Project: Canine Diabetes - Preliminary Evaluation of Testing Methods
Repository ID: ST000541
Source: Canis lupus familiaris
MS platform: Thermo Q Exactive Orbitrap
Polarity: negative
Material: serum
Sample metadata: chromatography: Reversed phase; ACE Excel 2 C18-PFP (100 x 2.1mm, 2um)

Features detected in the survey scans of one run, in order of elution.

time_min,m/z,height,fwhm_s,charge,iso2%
13.16,704.248,7.7e4,5,-,-
13.16,298.156,7.2e4,12,-,-
13.17,132.057,1.1e5,3,-,-
13.17,148.052,8.7e4,3,-,-
13.18,99.925,2.0e5,3,-,-
13.18,224.093,2.7e5,3,1,-
13.18,129.976,1.6e5,24,-,-
13.19,295.228,6.0e5,2,1,2
13.19,266.103,7.8e4,2,1,-
13.21,242.943,9.8e4,23,-,-
13.24,102.957,3.1e5,23,-,-
13.24,277.181,2.4e5,2,1,-
13.24,119.947,1.0e5,11,-,-
13.24,164.927,8.5e4,22,-,-
13.24,112.999,1.3e5,5,-,-
13.24,319.228,1.0e5,2,1,-
13.25,96.969,1.3e5,13,-,-
13.25,402.286,1.2e5,3,1,-
13.26,452.278,4.1e5,2,1,5
13.26,87.008,1.8e5,78,-,-
13.26,248.960,1.2e5,23,-,-
13.27,313.238,1.0e5,3,-,-
13.28,271.228,3.7e5,2,1,-
13.28,89.024,1.2e5,43,-,-
13.28,317.212,1.1e5,2,1,-
13.28,295.228,1.1e5,3,1,-
13.30,552.330,4.5e5,5,1,6
13.30,260.916,1.6e5,23,-,-
13.30,182.900,7.5e4,22,-,-
13.30,104.954,1.2e5,23,-,-
13.30,524.336,1.0e5,3,-,-
13.30,455.221,7.4e4,8,-,-
13.33,590.346,4.4e5,3,1,6
13.33,683.337,8.1e4,3,1,-
13.34,604.317,1.6e5,3,1,41
13.34,155.866,9.0e4,23,-,-
13.34,686.277,1.8e5,3,1,14
13.34,300.067,7.9e4,3,1,-
13.35,682.334,2.1e5,3,-,-
13.35,112.999,1.3e5,7,-,-
13.35,153.869,1.3e5,23,-,-
13.37,317.212,1.0e5,2,1,-
13.38,92.025,2.2e5,12,-,-
13.38,608.318,5.0e5,3,1,8
13.38,612.261,3.9e5,3,1,-
13.38,502.294,2.7e5,2,1,-
13.38,530.302,3.4e5,4,1,36
13.39,480.306,8.8e4,3,1,-
13.39,597.304,8.0e4,7,-,-
13.41,311.223,5.9e5,2,1,3
13.41,383.244,9.9e4,3,1,-
13.42,231.931,3.6e5,90,-,-
13.43,362.875,7.9e4,24,-,-
13.43,90.933,8.7e4,17,-,-
13.44,136.891,5.3e5,21,1,-
13.44,160.935,3.7e5,23,-,-
13.44,189.931,1.9e5,25,-,-
13.44,135.895,1.8e5,22,-,-
13.44,102.933,1.5e5,96,-,-
13.44,146.966,9.9e4,8,-,-
13.44,552.203,1.5e5,2,1,15
13.44,132.900,8.6e4,22,-,-
13.45,520.265,1.9e5,2,1,-
13.45,96.969,1.1e5,7,-,-
13.45,162.931,8.7e4,23,-,-
13.46,212.911,8.4e4,19,-,-
13.46,317.212,5.4e5,2,1,3
13.46,662.277,1.5e5,3,1,13
13.47,478.294,4.7e5,3,1,-
13.47,580.318,1.3e5,3,1,33
13.47,99.925,2.4e5,23,-,-
13.47,658.334,1.8e5,3,1,11
13.49,118.927,5.1e5,24,-,-
13.49,218.853,1.8e5,21,1,41
13.49,462.964,9.9e4,8,-,-
13.50,184.916,4.3e5,22,-,-
13.50,194.906,1.2e5,23,-,-
13.50,850.560,8.4e4,24,1,-
13.50,216.853,3.1e5,20,-,-
13.50,116.895,7.1e4,24,-,-
13.50,256.846,1.0e5,10,-,-
13.50,159.939,9.2e4,23,-,-
13.51,174.887,1.1e5,22,-,-
13.52,148.052,8.9e4,2,-,-
13.52,295.228,1.8e5,2,1,-
13.52,309.174,1.2e5,8,1,-
13.54,112.999,1.3e5,12,-,-
13.54,680.248,1.3e5,6,-,-
13.54,598.291,1.1e5,6,-,-
13.54,676.307,1.2e5,7,1,-
13.54,772.475,1.1e5,2,1,-
13.54,345.132,8.6e4,2,1,-
13.55,297.243,1.9e5,2,1,-
13.55,213.015,9.1e4,7,-,-
13.55,130.936,9.1e4,5,1,-
13.55,149.047,8.2e4,3,-,-
13.56,480.304,4.9e5,4,-,-
13.56,688.261,1.9e5,5,-,-
13.56,203.939,1.1e5,4,-,-
13.56,610.323,9.1e4,4,-,-
13.56,610.267,9.0e4,4,-,-
13.56,532.299,3.9e5,5,1,7
13.56,681.251,7.3e4,6,-,-
13.57,543.340,3.4e5,4,1,-
13.57,121.052,9.3e4,3,-,-
13.57,196.025,9.1e4,5,1,-
13.57,690.260,8.2e4,5,1,-
13.57,269.131,1.5e5,42,-,-
13.57,481.309,1.2e5,4,1,-
13.58,205.937,7.3e4,5,-,-
13.60,638.277,2.2e5,3,1,-
13.60,634.333,2.0e5,3,1,-
13.60,556.317,1.7e5,3,1,47
13.60,295.228,2.3e5,2,1,-
13.63,973.627,8.0e4,4,1,-
13.64,546.281,2.2e5,2,1,-
13.64,578.219,2.0e5,3,1,14
13.64,153.868,1.3e5,8,-,-
13.64,116.961,7.8e4,8,-,-
13.65,260.916,1.5e5,8,-,-
13.65,248.960,1.0e5,8,-,-
13.65,312.172,1.6e5,17,-,-
13.65,159.939,1.1e5,9,-,-
13.65,90.933,7.8e4,9,-,-
13.66,99.925,2.4e5,8,-,-
13.66,212.911,8.8e4,6,1,-
13.66,155.866,9.0e4,7,-,-
13.66,132.900,8.9e4,9,-,-
13.66,187.942,9.7e4,63,-,-
13.67,217.854,8.3e4,8,-,-
13.67,174.887,1.1e5,7,-,-
13.67,104.954,9.4e4,9,-,-
13.68,102.957,2.4e5,8,-,-
13.68,218.853,1.9e5,8,-,-
13.68,353.200,7.8e4,8,-,-
13.68,146.966,7.6e4,5,-,-
13.68,119.947,7.8e4,6,-,-
13.69,319.228,2.2e5,2,1,-
13.69,436.283,1.7e5,2,1,-
13.69,102.933,1.5e5,11,-,-
13.69,256.846,1.2e5,7,-,-
13.69,584.357,7.7e4,3,1,-
13.70,365.230,1.0e5,2,1,-
13.72,702.322,1.0e5,7,-,-
13.74,666.274,7.1e4,6,-,-
13.75,706.264,1.3e5,7,1,-
13.75,506.319,3.8e5,4,1,-
13.75,635.337,3.7e5,5,-,-
13.75,196.025,8.5e4,6,-,-
13.76,145.052,3.1e5,5,-,-
13.76,130.041,2.7e5,4,-,-
13.76,163.063,2.2e5,7,-,-
13.76,131.036,2.1e5,8,-,-
13.76,714.277,1.7e5,6,-,-
13.76,134.036,1.5e5,3,-,-
13.76,132.057,1.4e5,5,-,-
13.76,203.939,1.4e5,5,-,-
13.76,157.052,1.4e5,4,-,-
13.76,133.052,1.3e5,8,-,-
13.76,148.052,1.1e5,6,-,-
13.76,149.047,1.0e5,5,-,-
13.76,121.052,1.0e5,12,-,-
13.76,205.937,1.0e5,4,-,-
13.76,123.056,9.3e4,9,-,-
13.76,175.062,8.1e4,2,-,-
13.76,171.067,7.9e4,5,-,-
13.76,186.078,7.6e4,1,-,-
13.76,117.020,7.1e4,4,-,-
13.76,624.304,1.1e5,6,1,33
13.76,636.281,9.7e4,4,1,-
13.76,716.273,7.9e4,6,-,-
13.77,636.339,8.6e4,6,-,-
13.77,222.077,8.7e4,2,-,-
13.80,526.352,3.2e5,4,1,-
13.81,229.181,8.2e4,15,-,-
13.82,319.228,2.3e5,2,1,-
13.82,116.962,9.3e4,7,-,-
13.83,616.362,1.3e5,3,1,6
13.84,524.336,8.9e4,4,1,-
13.86,592.362,1.2e5,3,-,-
13.86,99.925,2.5e5,10,-,-
13.86,96.969,9.6e4,47,-,-
13.87,462.299,5.4e5,3,1,-
13.88,102.957,2.4e5,50,-,-
13.88,582.377,1.1e5,4,1,-
13.89,504.309,1.6e5,3,1,-
13.89,313.238,1.3e5,2,1,-
13.90,165.041,5.2e5,3,-,-
13.90,297.243,1.1e5,3,1,-
13.91,511.291,9.1e4,6,1,-
13.92,387.215,1.7e5,2,1,-
13.92,89.024,1.0e5,85,-,-
13.92,248.960,9.6e4,39,-,-
13.93,433.236,1.0e5,13,1,-
13.93,487.291,1.1e5,5,-,-
13.95,92.025,2.5e5,34,-,-
13.95,116.894,9.9e4,3,-,-
13.96,466.294,2.1e5,3,-,-
13.97,552.367,6.4e5,4,1,-
13.97,104.954,9.8e4,50,-,-
13.98,626.275,9.3e4,5,-,-
13.99,462.299,1.2e5,4,-,-
14.00,664.292,9.6e4,4,1,-
14.01,660.350,7.2e4,4,1,-
14.01,116.961,1.1e5,9,1,-
14.01,146.966,8.9e4,38,-,-
14.04,116.895,1.1e5,5,-,-
14.04,487.291,9.1e4,4,-,-
14.05,145.942,1.2e5,62,-,-
14.07,116.961,1.0e5,2,1,-
14.07,99.925,2.9e5,21,-,-
14.09,626.276,2.5e5,4,1,14
14.09,622.333,2.0e5,4,1,-
14.09,544.317,1.4e5,4,-,-
14.10,92.007,2.5e5,39,-,-
14.12,116.895,1.1e5,2,-,-
14.12,247.170,9.8e4,2,1,-
14.13,299.259,1.6e5,2,1,-
14.15,361.205,1.5e5,2,-,-
14.15,116.895,1.1e5,2,-,-
14.15,120.996,8.5e4,2,-,-
14.16,850.560,1.5e5,51,-,-
14.16,119.947,8.3e4,38,-,-
14.17,138.890,9.6e4,51,-,-
14.18,98.939,1.7e5,36,-,-
14.18,116.962,1.1e5,8,-,-
14.18,112.999,1.3e5,85,-,-
14.19,824.545,2.4e5,51,-,-
14.19,271.228,9.2e4,2,1,-
14.20,90.933,8.8e4,50,-,-
14.21,182.900,7.8e4,49,-,-
14.22,132.900,1.4e5,50,-,-
14.23,851.564,8.1e4,51,-,-
14.23,580.362,2.1e5,5,1,12
14.23,825.548,1.2e5,50,-,-
14.25,99.925,2.7e5,2,-,-
14.25,747.565,1.4e5,50,-,-
14.25,184.916,6.3e5,50,-,-
14.25,299.259,2.7e5,2,1,-
14.25,174.887,1.6e5,48,-,-
14.27,218.853,3.1e5,50,-,-
14.28,480.309,5.1e5,3,1,6
14.30,509.124,9.9e4,46,-,-
14.31,293.179,2.1e5,10,1,-
14.31,98.939,1.8e5,10,-,-
14.32,102.933,1.8e5,50,-,-
14.32,220.849,1.2e5,49,-,-
14.32,599.320,1.1e5,11,-,-
14.32,148.939,9.8e4,88,-,-
14.33,256.846,2.7e5,46,-,-
14.34,325.184,5.2e5,29,1,-
14.34,299.259,4.1e5,3,1,-
14.34,116.895,1.2e5,20,-,-
14.34,99.925,3.0e5,9,-,-
14.35,746.557,1.2e5,34,-,-
14.35,185.916,7.7e4,47,-,-
14.35,153.868,1.9e5,48,-,-
14.36,135.895,3.0e5,49,-,-
14.36,199.851,1.3e5,45,-,-
14.36,155.866,1.2e5,48,-,-
14.36,167.837,1.0e5,38,-,-
14.36,538.127,7.5e4,50,-,-
14.36,116.893,1.1e5,4,-,-
14.37,745.550,2.6e5,34,-,-
14.37,162.931,1.5e5,46,-,-
14.37,169.834,1.2e5,37,-,-
14.38,212.911,1.3e5,48,1,-
14.38,92.025,2.9e5,25,1,-
14.38,831.595,7.3e4,46,-,-
14.39,260.916,1.6e5,50,-,-
14.39,214.859,9.1e4,45,-,-
14.39,116.796,7.4e4,2,-,-
14.41,882.623,8.7e4,40,-,-
14.42,99.925,2.8e5,4,-,-
14.43,116.963,9.9e4,6,-,-
14.44,92.007,2.3e5,170,-,-
14.45,91.030,9.1e4,51,-,-
14.45,636.349,3.6e5,5,1,-
14.46,558.333,2.5e5,5,1,39
14.46,640.292,6.4e5,5,1,13
14.46,708.280,7.7e4,5,1,-
14.46,508.338,7.6e4,3,-,-
14.48,580.235,3.3e5,3,1,13
14.48,548.297,1.7e5,3,1,-
14.48,803.564,7.5e4,48,-,-
14.51,99.925,2.9e5,9,-,-
14.51,92.025,2.7e5,5,-,-
14.51,161.935,1.1e5,50,-,-
14.52,160.935,6.4e5,50,-,-
14.52,277.181,1.0e5,4,-,-
14.52,174.863,9.3e4,48,-,-
14.53,899.494,1.3e5,26,1,17
14.54,116.896,1.4e5,11,-,-
14.54,217.854,1.9e5,47,-,-
14.54,159.939,1.6e5,50,-,-
14.55,898.491,2.2e5,25,-,-
14.55,894.548,1.4e5,26,-,-
14.55,816.531,1.0e5,25,-,-
14.56,594.377,1.2e5,4,1,-
14.59,506.325,1.4e5,3,1,-
14.60,90.009,8.4e4,1,-,-
14.62,708.280,1.5e5,10,1,-
14.62,704.335,7.6e4,9,-,-
14.63,213.015,9.0e4,6,-,-
14.64,560.331,2.9e5,6,1,-
14.64,196.025,8.2e4,5,-,-
14.64,571.371,3.1e5,5,1,-
14.65,508.335,3.8e5,5,1,-
14.65,203.939,2.7e5,6,-,-
14.65,125.036,9.5e4,6,-,-
14.65,668.289,8.6e4,7,-,-
14.65,189.078,7.2e4,5,-,-
14.65,205.937,2.0e5,6,-,-
14.66,559.337,2.6e5,6,-,-
14.66,638.298,1.2e5,7,-,-
14.66,140.047,7.5e4,6,-,-
14.66,99.925,2.3e5,3,-,-
14.66,716.292,1.7e5,7,-,-
14.66,174.926,8.7e4,9,-,-
14.67,116.896,1.1e5,4,-,-
14.67,104.025,1.0e5,4,-,-
14.67,134.072,9.6e4,5,-,-
14.67,184.063,8.5e4,5,-,-
14.67,177.078,8.2e4,8,-,-
14.68,130.041,4.7e5,6,-,-
14.68,163.062,3.2e5,8,-,-
14.68,157.052,2.9e5,6,1,-
14.68,132.057,2.5e5,6,-,-
14.68,148.052,2.2e5,6,-,-
14.68,194.974,1.3e5,6,-,-
14.68,191.057,1.3e5,6,-,-
14.68,159.068,1.3e5,6,-,-
14.68,147.067,1.2e5,6,-,-
14.68,186.078,1.2e5,6,-,-
14.68,175.062,1.2e5,6,-,-
14.68,172.063,9.6e4,11,-,-
14.68,509.336,8.5e4,2,-,-
14.68,198.078,7.8e4,5,-,-
14.68,164.047,7.6e4,9,-,-
14.68,740.218,8.2e4,9,-,-
14.69,626.322,7.7e4,8,-,-
14.69,92.025,3.5e5,15,1,-
14.70,116.893,8.3e4,1,-,-
14.73,299.259,9.7e4,3,1,-
14.74,464.314,3.3e5,3,1,-
14.75,666.307,1.2e5,4,-,-
14.78,150.067,1.3e5,4,-,-
14.78,175.062,1.3e5,1,-,-
14.78,158.047,9.9e4,2,-,-
14.78,184.063,8.9e4,1,-,-
14.78,120.020,8.4e4,1,-,-
14.78,121.041,8.3e4,2,-,-
14.78,198.078,8.0e4,1,-,-
14.78,155.036,7.6e4,1,-,-
14.78,140.047,7.5e4,7,-,-
14.78,99.925,2.9e5,7,-,-
14.80,99.925,3.0e5,15,-,-
14.82,239.059,6.0e5,3,-,-
14.82,240.059,1.1e5,3,-,-
14.82,241.056,7.4e4,2,-,-
14.82,165.041,1.5e5,4,-,-
14.83,596.393,3.6e5,5,1,-
14.83,339.200,1.6e5,21,-,-
14.84,345.186,8.7e4,2,1,-
14.87,104.025,9.1e4,2,-,-
14.89,116.897,1.2e5,3,-,-
14.89,636.394,1.0e5,3,1,-
14.90,90.009,9.1e4,1,-,-
14.92,116.895,1.4e5,31,-,-
14.92,116.795,7.7e4,3,-,-
14.96,297.243,7.2e4,3,-,-
14.98,153.868,1.7e5,84,-,-
14.98,155.866,1.1e5,45,-,-
14.98,90.009,1.6e5,1,-,-
14.99,92.025,3.9e5,17,-,-
15.05,99.925,3.0e5,1,-,-
15.08,117.060,8.0e4,2,-,-
15.09,271.228,1.6e5,3,1,-
15.09,816.531,1.4e5,67,1,-
15.10,894.548,1.9e5,70,-,-
15.12,833.610,8.4e4,53,-,-
15.13,269.212,7.8e4,2,-,-
15.14,98.939,2.0e5,3,-,-
15.14,898.491,3.6e5,75,-,-
15.14,99.925,3.0e5,19,-,-
15.14,924.506,1.0e5,72,-,-
15.15,831.595,8.9e4,64,-,-
15.15,899.494,2.3e5,68,-,-
15.16,509.124,9.6e4,46,-,-
15.16,538.127,8.1e4,39,-,-
15.17,98.939,1.9e5,7,-,-
15.22,853.579,4.5e5,134,-,-
15.23,117.060,9.9e4,2,-,-
15.24,116.795,9.9e4,2,-,-
15.24,582.377,4.6e5,5,1,7
15.24,895.551,9.8e4,60,-,-
15.24,116.798,7.4e4,2,-,-
15.24,117.063,7.4e4,1,-,-
15.29,91.030,1.5e5,26,-,-
15.29,177.078,8.3e4,2,-,-
